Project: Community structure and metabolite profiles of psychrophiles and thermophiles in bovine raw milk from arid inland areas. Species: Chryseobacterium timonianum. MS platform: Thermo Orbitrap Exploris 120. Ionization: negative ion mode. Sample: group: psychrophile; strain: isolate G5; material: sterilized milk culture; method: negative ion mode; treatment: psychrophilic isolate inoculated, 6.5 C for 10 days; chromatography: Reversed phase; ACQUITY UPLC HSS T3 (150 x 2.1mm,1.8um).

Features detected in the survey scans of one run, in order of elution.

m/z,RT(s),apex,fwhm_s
338.7952,99,2.8e4,22
336.7961,99,1.7e4,12
117.9288,99,1.5e5,4
312.8496,100,2.1e4,46
400.7630,100,1.7e4,22
112.9858,100,8.4e4,5
173.0369,100,1.4e4,16
337.7968,100,2.5e4,23
147.0301,101,2.1e4,72
342.7980,101,1.7e4,20
137.0246,101,2.9e4,21
127.0151,101,2.9e4,124
339.7964,101,2.1e4,21
272.9599,102,1.2e4,6
398.7624,102,1.3e4,6
194.9176,103,4.1e4,45
276.9320,103,1.8e4,52
242.8733,103,6.5e4,110
315.8488,103,2.3e4,53
223.0976,104,1.6e4,4
143.9158,104,9.8e4,10
270.8891,104,4.3e4,106
219.0513,104,1.2e4,36
273.8915,104,1.5e5,167
101.0246,104,1.0e5,2
234.8724,104,9.8e4,117
128.0355,104,4.6e4,94
316.8477,104,2.5e4,56
129.0559,105,1.6e5,4
130.0875,105,5.9e4,50
266.0203,105,3.3e4,4
256.0941,105,2.4e4,34
116.0355,105,2.1e4,86
441.9712,105,1.6e4,6
256.8805,105,1.3e4,14
100.9338,105,6.8e4,7
255.8807,105,4.2e4,121
348.0119,105,2.8e4,10
345.9634,105,2.6e4,5
457.9492,105,1.5e4,5
